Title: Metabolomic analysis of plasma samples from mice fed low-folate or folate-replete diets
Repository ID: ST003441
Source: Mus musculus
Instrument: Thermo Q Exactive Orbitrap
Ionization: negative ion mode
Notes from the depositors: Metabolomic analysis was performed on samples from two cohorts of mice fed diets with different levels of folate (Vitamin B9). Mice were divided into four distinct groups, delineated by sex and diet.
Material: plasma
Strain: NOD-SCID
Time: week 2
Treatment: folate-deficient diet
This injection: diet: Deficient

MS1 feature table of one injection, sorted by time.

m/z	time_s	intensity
132.045	245	1.3e5
233.985	245	1.2e5
423.091	245	1.1e5
446.995	245	9.2e4
385.969	245	5.9e4
309.102	245	5.1e4
123.045	245	3.6e4
136.992	246	7.7e4
273.977	246	4.0e4
96.009	246	3.9e4
116.051	246	3.5e4
211.990	247	9.6e4
211.923	247	6.7e4
472.140	247	5.2e4
172.098	248	6.2e4
106.043	248	5.2e4
212.087	248	5.0e4
201.018	248	3.9e4
118.041	248	3.7e4
107.050	249	2.7e5
165.056	249	1.4e5
125.900	249	1.2e5
195.114	249	8.7e4
223.081	249	7.7e4
148.906	249	6.2e4
115.040	252	4.0e5
105.044	252	3.8e4
188.093	253	3.2e5
87.009	253	3.0e5
353.001	253	1.7e5
164.987	253	7.0e4
208.029	253	5.0e4
390.124	253	4.7e4
103.044	253	3.9e4
131.072	254	2.5e5
271.130	254	5.8e4
207.088	254	5.0e4
81.046	254	4.4e4
120.997	254	3.6e4
259.130	257	1.0e5
396.043	257	6.0e4
358.882	257	4.7e4
148.907	258	3.7e5
225.089	258	7.0e4
284.992	258	5.3e4
180.067	258	4.1e4
178.881	259	1.7e5
180.879	259	8.5e4
111.009	259	4.4e4
103.037	259	3.6e4
112.041	260	3.0e5
163.040	261	4.4e4
419.114	261	3.9e4
387.142	262	1.5e5
200.003	262	9.6e4
280.904	262	6.4e4
197.155	265	1.4e5
223.076	265	8.6e4
98.398	266	3.6e4
273.081	267	7.1e4
158.083	267	7.0e4
197.959	267	4.7e4
320.896	267	4.3e4
215.104	268	2.9e5
125.900	268	1.2e5
151.007	268	6.0e4
134.048	268	5.9e4
86.025	270	5.5e4
221.094	270	5.4e4
272.884	270	4.9e4
276.932	271	9.5e4
338.137	273	6.1e4
348.043	274	3.3e5
185.013	274	1.8e5
293.117	276	1.0e5
195.034	276	7.8e4
400.055	277	1.1e5
371.145	277	7.3e4
150.018	277	4.0e4
110.976	278	3.2e5
256.156	278	1.6e5
164.058	278	3.9e4
349.044	278	3.9e4
202.073	279	1.6e5
145.051	279	8.8e4
322.078	279	5.2e4
385.166	279	4.9e4
286.141	279	4.4e4
123.057	280	1.2e5
99.009	280	7.9e4
219.088	280	6.4e4
115.071	281	4.2e5
144.031	281	4.2e4
117.020	283	1.3e5
298.914	283	1.1e5
111.045	283	3.7e4
73.030	284	1.8e5
392.070	284	5.9e4
221.031	285	9.5e4
125.900	286	1.4e5
129.020	287	8.8e4
114.020	287	8.0e4
174.057	287	6.5e4
619.303	287	3.6e4
110.036	290	6.8e4
188.057	290	3.9e4
219.172	290	3.9e4
296.101	291	4.1e4
160.062	292	9.6e4
418.148	292	4.8e4
336.131	292	4.2e4
164.003	292	3.8e4
88.041	293	5.7e4
339.157	293	4.1e4
462.175	293	3.6e4
147.067	296	2.3e5
164.065	296	9.0e4
235.073	296	4.9e4
454.151	296	4.9e4
122.025	296	4.0e4
465.101	296	3.7e4
423.106	296	3.6e4
357.252	296	3.6e4
502.992	297	5.1e4
221.007	297	4.3e4
164.063	297	4.3e4
426.016	297	4.1e4
339.040	298	5.5e4
424.018	298	4.7e4
494.122	298	4.0e4
327.025	299	2.4e5
306.059	299	1.5e5
495.119	299	1.2e5
90.954	299	4.8e4
481.195	299	4.7e4
417.166	299	4.2e4
784.592	299	3.8e4
413.169	299	3.6e4
82.954	300	2.7e5
410.089	300	2.7e5
425.014	300	1.8e5
351.134	300	1.8e5
84.951	300	1.2e5
329.021	300	7.9e4
174.090	300	5.0e4
174.107	300	4.6e4
156.076	302	3.0e5
361.161	302	1.8e5
164.066	302	1.2e5
265.045	302	1.2e5
167.018	302	5.0e4
164.016	302	4.1e4
709.379	302	3.9e4
94.069	302	3.6e4
338.038	303	4.4e5
418.169	303	4.1e5
279.040	303	2.7e5
164.079	303	1.0e5
293.079	303	5.1e4
200.057	303	4.5e4
537.247	303	4.0e4
205.868	303	3.8e4
425.121	304	3.7e5
433.107	304	8.9e4
189.005	304	4.7e4
130.051	305	1.8e5
125.900	305	1.4e5
164.080	305	1.1e5
79.957	305	9.8e4
204.065	305	8.9e4
375.161	305	8.4e4
210.045	305	6.8e4
119.050	305	5.2e4
383.078	305	4.7e4
135.971	305	3.8e4
410.159	306	1.7e5
427.138	306	6.5e4
165.069	306	6.2e4
267.060	306	5.9e4
166.011	306	4.2e4
135.045	308	2.1e5
214.092	308	4.2e4
427.030	308	3.8e4
163.041	309	1.8e5
175.025	309	8.5e4
420.185	309	6.9e4
84.009	309	6.0e4
348.065	310	2.0e5
355.017	310	1.6e5
174.041	310	6.7e4
363.003	310	6.4e4
246.082	310	5.9e4
264.001	311	9.0e4
144.067	311	4.4e4
203.033	311	3.8e4
190.073	312	7.4e4
281.055	312	4.5e4
227.129	313	1.1e5
411.091	317	6.0e4
172.062	317	4.4e4
135.067	317	3.8e4
269.067	318	2.1e5
142.051	318	1.6e5
326.125	318	1.3e5
195.014	318	3.8e4
312.073	318	3.6e4
133.051	319	1.9e5
157.051	319	8.7e4
208.935	319	6.2e4
95.980	321	2.4e5
117.037	321	1.6e5
571.302	321	4.2e4
116.040	321	3.8e4
220.977	322	1.2e5
96.985	322	4.2e4
132.997	322	4.1e4
296.764	323	3.8e4
226.084	324	2.0e5
253.120	324	1.5e5
207.831	326	8.0e4
215.129	326	4.5e4
110.036	326	3.8e4
292.892	326	3.8e4
244.120	328	6.9e4
294.766	328	5.8e4
358.881	328	4.9e4
154.948	329	4.7e5
284.126	329	1.1e5
263.024	329	1.0e5
110.025	329	8.0e4
150.023	329	5.3e4
467.142	329	4.3e4
156.031	329	3.6e4
125.900	330	1.8e5
174.955	330	6.1e4
98.398	330	4.0e4
292.141	331	2.7e5
225.114	331	5.0e4
827.410	331	4.1e4
136.863	332	1.0e5
381.044	332	4.8e4
237.025	332	4.8e4
320.896	332	4.2e4
396.866	332	4.1e4
215.057	332	3.9e4
132.868	334	4.0e5
861.556	334	9.7e4
100.986	334	7.7e4
205.072	334	5.8e4
175.062	334	3.7e4
169.099	335	2.8e5
134.865	335	2.4e5
180.034	335	1.3e5
428.289	335	1.1e5
282.110	335	7.6e4
259.921	335	6.8e4
194.940	335	6.2e4
155.947	335	5.9e4
311.170	335	5.7e4
311.071	335	5.4e4
293.144	335	5.1e4
309.120	335	5.1e4
198.866	335	5.0e4
203.869	335	4.1e4
134.973	335	3.9e4
143.108	336	4.6e5
336.899	336	2.8e5
103.015	336	2.7e5
265.148	336	1.3e5
883.540	336	1.0e5
188.062	336	1.0e5
172.098	336	9.8e4
335.903	336	7.3e4
202.062	336	5.3e4
189.058	337	4.4e5
258.921	337	3.0e5
304.053	337	2.9e5
173.958	337	8.3e4
146.061	337	6.1e4
98.398	337	4.6e4
231.049	338	2.2e5
232.925	338	2.1e5
231.069	338	1.8e5
260.083	338	1.3e5
220.147	338	1.2e5
419.012	338	7.9e4
213.187	338	6.0e4
125.900	339	2.5e5
225.796	339	1.9e5
230.053	339	1.1e5
207.078	339	9.3e4
174.041	339	8.0e4
825.739	341	4.0e5
223.799	341	3.3e5
298.990	341	1.9e5
116.935	341	1.7e5
190.051	341	1.4e5
211.009	341	1.2e5
144.046	341	1.1e5
220.937	341	7.5e4
114.936	342	4.2e5
283.164	342	3.1e5
317.052	342	2.0e5
349.954	342	1.9e5
365.968	342	1.8e5
272.980	342	1.6e5
193.072	342	9.8e4
116.035	342	9.6e4
192.002	343	3.0e5
347.957	343	2.7e5
330.943	343	1.3e5
133.032	343	1.2e5
128.997	343	1.1e5
350.950	343	1.1e5
227.794	343	7.4e4
136.101	344	2.4e5
187.110	344	2.4e5
89.041	344	1.5e5
187.027	344	1.5e5
237.005	344	1.2e5
191.020	344	1.1e5
130.127	344	1.0e5
170.080	344	9.2e4
272.973	345	4.3e5
89.035	345	3.2e5
194.869	345	3.0e5
300.113	345	1.4e5
261.079	346	4.1e5
289.986	346	3.6e5
114.024	346	3.5e5
205.833	346	3.3e5
221.801	346	3.2e5
177.958	346	2.9e5
89.031	346	2.9e5
212.835	346	2.5e5
168.051	346	2.2e5
216.831	346	1.3e5
172.018	346	1.2e5
226.969	347	1.7e5
290.983	349	2.1e5
186.114	349	1.2e5
179.956	349	1.1e5
187.014	349	1.0e5
71.014	350	3.3e5
117.056	350	1.2e5
89.016	351	3.9e5
125.900	351	1.7e5
233.084	351	8.7e4
243.124	352	3.0e5
214.833	352	2.7e5
925.716	352	1.3e5
206.047	353	1.4e5
822.583	353	1.2e5
248.974	353	7.6e4
699.500	353	6.3e4
151.040	354	3.3e5
895.594	354	1.1e5
301.152	354	1.1e5
200.105	354	9.9e4
156.067	354	7.6e4
294.766	354	7.3e4
200.062	356	2.1e5
146.046	356	8.3e4
203.835	357	2.5e5
73.030	357	2.4e5
167.058	357	2.1e5
282.252	357	8.2e4
280.237	357	5.1e4
247.064	358	1.2e5
100.986	358	9.5e4
154.088	358	6.2e4
107.050	358	5.5e4
122.968	358	4.4e4
146.966	359	3.2e5
257.925	359	6.6e4
112.052	359	5.0e4
211.009	359	4.6e4
149.010	359	3.6e4
273.077	360	9.8e4
205.160	360	4.8e4
827.075	360	4.7e4
235.954	361	2.8e5
313.932	361	1.5e5
159.887	361	1.2e5
207.830	361	9.8e4
123.057	361	9.4e4
161.885	361	5.4e4
444.200	361	4.9e4
270.102	361	4.5e4
150.921	363	7.9e4
352.052	363	5.6e4
215.066	363	5.1e4
152.920	363	4.2e4
292.768	363	3.9e4
764.570	363	3.6e4
236.954	363	3.6e4
126.056	364	3.6e4
242.177	364	3.5e4
196.867	365	2.5e5
130.092	365	1.2e5
